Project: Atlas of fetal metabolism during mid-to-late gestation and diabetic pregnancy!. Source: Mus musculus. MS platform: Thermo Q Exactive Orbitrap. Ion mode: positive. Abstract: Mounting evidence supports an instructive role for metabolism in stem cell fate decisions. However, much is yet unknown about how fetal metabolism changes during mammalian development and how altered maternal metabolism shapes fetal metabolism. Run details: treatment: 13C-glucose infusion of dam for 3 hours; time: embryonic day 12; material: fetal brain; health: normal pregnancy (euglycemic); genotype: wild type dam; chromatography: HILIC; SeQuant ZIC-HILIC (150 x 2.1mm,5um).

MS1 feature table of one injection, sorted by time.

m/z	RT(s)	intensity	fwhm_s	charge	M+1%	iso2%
300.9214	1014	1.1e4	188	-	-	-
203.9927	1014	9.0e3	185	-	-	-
452.8785	1014	7.1e3	178	-	-	-
545.9961	1014	7.0e3	182	-	-	-
352.9695	1014	5.6e3	35	-	-	-
215.1564	1014	4.4e3	24	-	-	-
273.9585	1018	4.9e4	192	-	-	-
198.0001	1018	3.5e4	227	-	-	-
137.9832	1018	3.3e4	312	-	-	-
297.9584	1018	3.3e4	216	-	-	-
346.9799	1018	2.3e4	185	-	-	-
418.8908	1018	1.8e4	206	-	-	-
233.9665	1018	1.4e4	199	-	-	-
269.0029	1018	1.1e4	157	-	-	-
102.0129	1018	7.9e3	209	-	-	-
180.0020	1018	7.9e3	167	-	-	-
450.0079	1018	7.4e3	171	-	-	-
453.9003	1018	6.1e3	140	-	-	-
196.1169	1018	5.9e3	93	-	-	-
255.2305	1018	5.6e3	100	-	-	-
205.1174	1018	4.7e3	45	-	-	-
181.1215	1018	4.4e3	24	-	-	-
212.0742	1021	1.8e4	34	-	-	-
274.9425	1021	1.8e4	195	-	-	-
239.1477	1021	6.3e3	117	-	-	-
213.1223	1021	4.3e3	38	-	-	-
374.9013	1028	2.3e4	206	-	-	-
226.1065	1028	6.0e3	125	-	-	-
360.9002	1028	4.9e3	28	-	-	-
222.9643	1028	4.1e3	28	-	-	-
212.0580	1032	4.8e4	48	1	9	-
359.9202	1032	1.0e4	192	-	-	-
198.0066	1032	4.9e3	41	-	-	-
219.9818	1035	3.5e4	216	-	-	-
195.9818	1035	2.7e4	160	-	-	-
337.9388	1035	8.9e3	188	-	-	-
124.0034	1035	7.3e3	272	-	-	-
118.0496	1035	4.8e3	72	-	-	-
179.0096	1035	4.4e3	41	-	-	-
354.2830	1035	4.2e3	35	-	-	-
438.8378	1039	5.4e3	55	-	-	-
108.0806	1039	4.7e3	93	-	-	-
538.8361	1039	4.6e3	76	-	-	-
419.8893	1039	4.2e3	24	-	-	-
212.1199	1042	1.3e4	38	-	-	-
261.9445	1042	7.6e3	231	-	-	-
258.9272	1042	5.8e3	65	-	-	-
335.1557	1042	5.5e3	202	-	-	-
139.0287	1042	5.2e3	72	-	-	-
358.8867	1042	5.1e3	48	-	-	-
220.1318	1042	4.4e3	31	-	-	-
215.9724	1046	9.9e3	192	-	-	-
215.0753	1046	8.1e3	286	-	-	-
144.0423	1046	7.2e3	216	-	-	-
314.0475	1046	5.4e3	143	-	-	-
380.0192	1049	6.8e3	38	-	-	-
536.1622	1049	4.9e3	24	-	-	-
251.0531	1049	4.6e3	27	-	-	-
154.9895	1049	4.6e3	42	-	-	-
166.0967	1049	4.4e3	31	-	-	-
199.9951	1052	1.8e4	171	-	-	-
212.0112	1052	1.7e4	44	-	-	-
126.0522	1052	1.3e4	58	-	-	-
212.1107	1052	1.2e4	41	-	-	-
196.9660	1052	1.0e4	167	-	-	-
178.9678	1052	9.3e3	135	-	-	-
340.0270	1052	8.0e3	279	-	-	-
95.0396	1052	6.0e3	76	-	-	-
220.9183	1052	5.8e3	139	-	-	-
203.9548	1056	2.9e4	248	-	-	-
212.1156	1056	1.8e4	28	-	-	-
222.9452	1056	7.4e3	153	-	-	-
151.0859	1056	5.8e3	76	-	-	-
217.0809	1056	5.8e3	258	-	-	-
458.8833	1056	5.4e3	31	-	-	-
242.9088	1056	4.7e3	24	-	-	-
118.0902	1056	4.5e3	45	-	-	-
296.9244	1059	3.0e4	146	-	-	-
340.9138	1059	2.1e4	118	-	-	-
161.9980	1059	8.1e3	279	-	-	-
218.8944	1059	7.8e3	231	-	-	-
224.9402	1059	5.3e3	21	-	-	-
100.0393	1059	5.0e3	27	-	-	-
122.0961	1059	4.7e3	97	-	-	-
422.8625	1063	1.2e4	79	-	-	-
187.1069	1063	4.8e3	93	-	-	-
120.9719	1066	6.1e4	292	1	13	13
162.9283	1066	3.2e4	244	-	-	-
136.9492	1066	1.9e4	124	-	-	-
198.9608	1066	1.3e4	93	-	-	-
306.9268	1066	1.0e4	52	-	-	-
260.9105	1066	8.5e3	52	-	-	-
202.9169	1066	7.8e3	282	-	-	-
384.9033	1066	7.7e3	111	-	-	-
462.8558	1066	6.3e3	34	-	-	-
278.9265	1066	6.1e3	62	-	-	-
200.9498	1066	5.7e3	41	-	-	-
227.1991	1066	4.9e3	248	-	-	-
180.9032	1066	4.7e3	14	-	-	-
221.0730	1066	4.6e3	72	-	-	-
186.9432	1070	1.2e5	51	1	12	14
218.9475	1070	3.3e4	59	-	-	-
362.8956	1070	2.0e4	48	-	-	-
406.8853	1070	1.5e4	45	-	-	-
340.0392	1070	1.3e4	48	-	-	-
262.9369	1070	1.2e4	52	-	-	-
264.9321	1070	1.1e4	38	-	-	-
244.9012	1070	7.8e3	45	-	-	-
524.8546	1070	7.5e3	31	-	-	-
528.8273	1070	7.1e3	31	-	-	-
244.9325	1070	5.7e3	55	-	-	-
252.0238	1070	5.6e3	21	-	-	-
202.9207	1073	7.5e4	48	-	-	-
164.9293	1073	4.6e4	55	-	-	-
296.0497	1073	2.2e4	44	-	-	-
284.9185	1073	1.1e4	34	-	-	-
146.9249	1073	5.1e3	21	-	-	-
113.0707	1073	5.0e3	59	-	-	-
153.0500	1073	4.7e3	45	-	-	-
226.9353	1077	9.6e4	34	1	11	14
292.9065	1077	7.5e4	28	1	12	13
268.8918	1077	5.0e4	34	-	-	-
206.9424	1077	5.0e4	55	-	-	-
186.9110	1077	2.0e4	34	-	-	-
226.9032	1077	1.8e4	31	-	-	-
328.9084	1077	1.4e4	31	-	-	-
402.0134	1077	1.3e4	28	-	-	-
306.9006	1077	1.1e4	17	-	-	-
424.0211	1077	9.5e3	24	-	-	-
204.9217	1077	9.2e3	34	-	-	-
334.8721	1077	8.2e3	24	-	-	-
484.8926	1080	5.7e4	40	-	-	-
358.8778	1080	5.1e4	21	-	-	-
398.8704	1080	4.2e4	21	-	-	-
464.8418	1080	3.3e4	20	-	-	-
180.9631	1080	3.1e4	55	-	-	-
312.9055	1080	2.7e4	20	-	-	-
308.8841	1080	2.7e4	28	-	-	-
250.9317	1080	2.5e4	58	-	-	-
530.8115	1080	2.3e4	17	1	33	-
374.8550	1080	2.0e4	21	-	-	-
362.0209	1080	1.8e4	34	-	-	-
266.8955	1080	1.5e4	24	-	-	-
414.8473	1080	1.5e4	21	-	-	-
212.1076	1080	1.5e4	17	-	-	-
286.9266	1080	1.4e4	37	-	-	-
636.7774	1080	1.4e4	14	-	-	-
546.7894	1080	1.2e4	17	-	-	-
212.1233	1080	1.2e4	21	-	-	-
440.8753	1080	7.6e3	48	-	-	-
244.2256	1080	7.4e3	326	-	-	-
360.8747	1080	6.2e3	14	-	-	-
378.8770	1083	2.2e4	24	-	-	-
356.8952	1083	1.7e4	20	-	-	-
570.8066	1083	1.4e4	24	-	-	-
168.0430	1083	8.6e3	253	-	-	-
484.8401	1083	7.0e3	24	-	-	-
167.0460	1083	6.8e3	265	-	-	-
158.1644	1087	1.8e5	72	1	9	-
444.8485	1087	1.3e4	30	-	-	-
506.8489	1087	7.3e3	14	-	-	-
562.8133	1087	7.0e3	17	-	-	-
678.7841	1087	6.4e3	14	-	-	-
129.0905	1087	6.0e3	120	-	-	-
300.2003	1087	5.8e3	89	-	-	-
89.1075	1090	1.5e5	299	-	-	-
212.0899	1090	5.5e4	17	-	-	-
341.8833	1090	6.9e3	23	-	-	-
220.1765	1090	6.0e3	309	-	-	-
130.0646	1090	4.9e3	51	-	-	-
236.0719	1094	3.0e4	480	-	-	-
530.8274	1094	2.8e4	30	-	-	-
579.8620	1094	2.0e4	27	-	-	-
184.9604	1094	1.7e4	78	-	-	-
990.7534	1094	1.6e4	23	-	-	-
801.3084	1094	1.5e4	20	2	86	-
749.7982	1094	1.5e4	20	-	-	-
759.3178	1094	1.5e4	20	2	66	-
517.8622	1094	1.4e4	23	-	-	-
717.3273	1094	1.3e4	20	2	124	-
381.9018	1094	1.2e4	30	-	-	-
885.2911	1094	1.1e4	20	-	-	-
664.3457	1094	1.1e4	20	-	-	-
633.3451	1094	1.0e4	20	-	-	-
728.3178	1094	9.9e3	20	-	-	-
804.7522	1094	9.8e3	27	-	-	-
658.7703	1094	9.7e3	27	-	-	-
938.2726	1094	9.6e3	20	-	-	-
219.0978	1094	7.6e3	37	-	-	-
162.0445	1094	6.8e3	134	-	-	-
84.0446	1094	4.6e3	20	-	-	-
716.8255	1097	1.4e5	27	1	12	-
674.8347	1097	5.8e4	27	1	16	-
758.8167	1097	5.4e4	27	1	18	-
256.0575	1097	5.0e4	110	-	-	-
842.7987	1097	4.8e4	27	1	17	-
727.8165	1097	4.7e4	27	-	-	-
811.7985	1097	3.9e4	27	-	-	-
601.8438	1097	3.7e4	27	-	-	-
853.7897	1097	3.7e4	27	1	17	-
